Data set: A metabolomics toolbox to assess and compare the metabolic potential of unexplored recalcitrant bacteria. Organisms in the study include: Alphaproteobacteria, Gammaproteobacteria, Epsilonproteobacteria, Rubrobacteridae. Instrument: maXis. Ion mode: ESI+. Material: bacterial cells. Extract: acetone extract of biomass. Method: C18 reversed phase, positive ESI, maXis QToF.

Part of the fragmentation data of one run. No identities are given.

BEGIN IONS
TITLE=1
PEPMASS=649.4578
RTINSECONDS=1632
137.0682 1
309.2787 1
311.2950 1
614.4374 1
614.9375 1
647.5325 2
649.4576 100
END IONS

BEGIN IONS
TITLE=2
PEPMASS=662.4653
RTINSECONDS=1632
309.2798 1
337.3115 1
627.4438 3
627.9461 2
628.4476 1
662.4657 100
END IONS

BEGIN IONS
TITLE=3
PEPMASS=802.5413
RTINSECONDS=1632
226.9508 1
309.2799 5
310.2816 2
800.0678 1
800.5649 2
802.5413 100
END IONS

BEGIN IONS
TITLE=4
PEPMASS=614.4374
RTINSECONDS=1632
613.4300 1
614.4364 100
END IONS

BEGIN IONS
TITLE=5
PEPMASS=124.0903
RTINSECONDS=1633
62.9287 6
64.9269 5
77.0387 3
79.0538 3
83.0601 5
106.0651 4
107.0726 3
122.0965 48
124.0871 100
END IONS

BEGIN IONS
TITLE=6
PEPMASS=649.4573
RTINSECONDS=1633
309.2806 1
311.2965 1
647.5341 1
649.4576 100
END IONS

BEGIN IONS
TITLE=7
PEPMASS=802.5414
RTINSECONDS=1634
226.9520 1
309.2794 5
310.2830 2
427.2904 1
649.4579 1
669.5149 1
800.0673 1
800.5681 1
802.5420 100
END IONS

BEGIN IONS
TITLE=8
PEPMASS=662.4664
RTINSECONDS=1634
256.9633 1
309.2791 1
337.3093 1
627.4460 2
627.9433 1
628.4470 1
662.4655 100
END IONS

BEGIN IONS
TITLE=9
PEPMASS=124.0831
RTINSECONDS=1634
62.9288 6
64.9271 5
77.0384 2
79.0541 3
82.0649 2
83.0599 5
106.0653 3
107.0723 3
121.9666 2
122.0965 47
124.0870 100
END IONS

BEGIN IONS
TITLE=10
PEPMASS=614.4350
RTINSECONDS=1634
613.4253 2
614.4363 100
END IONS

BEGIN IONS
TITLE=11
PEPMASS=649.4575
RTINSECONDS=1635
309.2801 1
311.2955 1
647.5345 1
649.4579 100
END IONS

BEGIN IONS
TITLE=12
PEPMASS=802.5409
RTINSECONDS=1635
83.0853 1
309.2793 5
310.2829 2
649.4565 1
800.0634 1
800.5670 1
802.5419 100
END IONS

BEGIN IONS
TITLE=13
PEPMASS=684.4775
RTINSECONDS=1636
649.4584 50
649.9589 38
650.4597 14
650.9634 6
684.4788 100
END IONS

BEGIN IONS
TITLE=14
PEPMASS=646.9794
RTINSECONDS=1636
97.1010 9
137.0686 16
265.2526 11
271.1515 10
309.2788 94
310.2825 21
311.2942 100
312.2987 28
END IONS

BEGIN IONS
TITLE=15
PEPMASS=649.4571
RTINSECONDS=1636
309.2787 1
311.2950 1
647.5334 1
649.4573 100
END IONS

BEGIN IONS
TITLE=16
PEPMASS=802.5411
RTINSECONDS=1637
309.2797 6
310.2821 1
800.0634 1
800.5647 1
802.5419 100
END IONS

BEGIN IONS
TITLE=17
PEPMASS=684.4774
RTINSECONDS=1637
309.2774 1
337.3107 1
649.4573 30
649.9592 26
650.4619 10
650.9625 4
684.4789 100
END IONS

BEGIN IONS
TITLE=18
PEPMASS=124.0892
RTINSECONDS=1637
62.9287 6
64.9268 5
77.0384 2
79.0539 3
82.0649 2
83.0602 5
106.0654 4
107.0721 2
121.0889 2
121.9659 2
122.0966 45
124.0871 100
END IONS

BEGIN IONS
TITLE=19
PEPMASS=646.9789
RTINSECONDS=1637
81.0700 7
137.0685 10
271.1508 9
309.2789 94
310.2821 22
311.2946 100
312.2983 28
END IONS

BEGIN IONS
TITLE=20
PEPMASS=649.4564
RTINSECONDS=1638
309.2802 1
311.2943 1
647.5344 1
649.4576 100
END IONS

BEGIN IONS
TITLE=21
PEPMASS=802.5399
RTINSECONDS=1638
309.2795 6
310.2831 2
800.0616 1
800.5657 1
802.5421 100
END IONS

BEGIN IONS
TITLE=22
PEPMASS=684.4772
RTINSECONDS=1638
309.2793 2
337.3106 1
649.4574 20
649.9601 16
650.4611 6
650.9622 2
651.4639 1
684.4785 100
END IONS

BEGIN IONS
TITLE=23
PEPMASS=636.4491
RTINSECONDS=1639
90.9768 11
158.9641 2
226.9518 24
227.9551 2
283.2628 2
294.9404 2
311.2952 2
362.9273 4
634.4573 1
636.4494 100
END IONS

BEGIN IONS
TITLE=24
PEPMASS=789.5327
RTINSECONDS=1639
226.9509 3
283.2644 3
309.2796 4
789.5335 100
END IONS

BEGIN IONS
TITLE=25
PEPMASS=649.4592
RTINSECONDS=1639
309.2798 1
311.2956 1
647.5322 1
649.4571 100
END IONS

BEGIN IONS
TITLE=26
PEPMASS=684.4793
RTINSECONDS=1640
309.2794 1
337.3109 1
649.4569 14
649.9592 11
650.4592 4
650.9631 1
684.4780 100
END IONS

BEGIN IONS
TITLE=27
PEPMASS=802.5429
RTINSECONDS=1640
226.9510 1
309.2789 5
310.2829 1
800.0629 1
800.5695 1
802.5416 100
END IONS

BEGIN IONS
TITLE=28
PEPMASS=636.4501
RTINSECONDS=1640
90.9767 12
158.9644 2
226.9515 27
294.9395 4
362.9266 7
430.9147 2
636.4493 100
END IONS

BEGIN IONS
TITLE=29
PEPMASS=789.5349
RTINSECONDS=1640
90.9768 7
226.9521 9
362.9270 3
684.9810 2
789.5328 100
END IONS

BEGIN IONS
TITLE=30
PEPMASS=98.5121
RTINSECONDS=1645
55.9342 8
57.9346 7
59.9300 4
68.9933 7
72.9369 43
77.9985 35
78.9987 13
79.9969 5
81.9371 24
82.9963 14
86.0061 6
87.0038 100
88.0040 25
89.0021 9
96.0095 23
97.0000 5
97.0098 22
END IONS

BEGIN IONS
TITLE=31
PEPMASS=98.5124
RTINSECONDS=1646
55.9340 10
57.9349 7
59.9298 3
68.9933 5
72.9368 42
74.9372 4
77.9985 38
78.9988 5
79.9964 4
81.9370 23
82.9962 14
86.0061 5
87.0038 100
88.0039 19
89.0021 5
90.9477 3
96.0092 20
97.0094 12
END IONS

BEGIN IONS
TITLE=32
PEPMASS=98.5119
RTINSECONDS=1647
55.9341 11
57.9346 6
59.9295 3
68.9932 8
72.9369 44
77.9984 56
78.9986 11
81.9371 23
82.9964 29
87.0038 100
88.0042 15
89.0017 7
96.0093 21
96.9994 4
97.0095 13
END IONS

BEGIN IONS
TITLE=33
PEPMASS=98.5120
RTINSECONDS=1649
55.9342 7
68.9933 5
72.9370 35
77.0007 3
77.9985 54
78.9987 6
81.9370 18
82.9962 19
86.0063 6
87.0037 100
88.0041 15
89.0017 5
96.0091 21
96.9995 4
97.0094 9
END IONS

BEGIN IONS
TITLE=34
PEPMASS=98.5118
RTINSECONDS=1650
55.9339 12
57.9344 4
68.9935 8
72.9366 47
77.9984 54
78.9988 5
81.9370 18
82.9961 24
86.0059 4
87.0038 100
88.0043 12
89.0023 5
90.9481 4
96.0092 16
97.0003 4
97.0095 10
END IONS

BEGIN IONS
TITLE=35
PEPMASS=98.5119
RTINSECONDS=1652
55.9340 7
68.9932 7
72.9368 41
77.9986 30
78.9986 4
81.9372 20
82.9964 17
86.0061 3
87.0037 100
88.0042 8
96.0094 17
97.0097 7
END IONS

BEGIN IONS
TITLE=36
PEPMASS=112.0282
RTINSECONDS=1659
55.9341 5
70.9411 5
72.9367 100
77.9986 28
78.9986 6
81.9371 5
82.9961 10
84.0150 4
87.0037 63
88.0040 9
90.9480 7
96.0093 12
97.0096 11
98.0065 4
99.9481 7
100.9434 9
109.9440 8
END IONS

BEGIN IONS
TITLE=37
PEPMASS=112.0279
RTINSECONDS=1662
55.9342 7
70.9418 5
72.9370 100
75.0096 5
77.9987 18
78.9990 4
81.9371 10
82.9965 13
84.0149 5
87.0039 54
88.0041 7
90.9474 4
93.0204 6
96.0095 14
97.0096 6
99.9482 4
100.9439 7
109.9442 6
END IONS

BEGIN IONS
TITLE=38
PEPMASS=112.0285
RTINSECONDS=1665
55.9338 9
70.9419 4
72.9371 100
75.0095 4
77.9986 26
78.9994 5
81.9375 6
82.9964 7
84.0150 9
87.0039 57
88.0042 10
90.9475 7
93.0205 7
96.0097 13
97.0104 5
99.9484 9
100.9435 9
109.9440 8
END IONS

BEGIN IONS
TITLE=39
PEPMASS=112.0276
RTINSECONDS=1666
55.9342 8
68.9937 5
70.9416 8
72.9369 100
77.9984 20
78.9985 7
81.9372 9
82.9801 6
82.9962 8
84.0145 13
87.0039 56
88.0049 10
93.0203 10
96.0092 13
97.0095 9
99.9487 7
100.9432 8
109.9438 10
END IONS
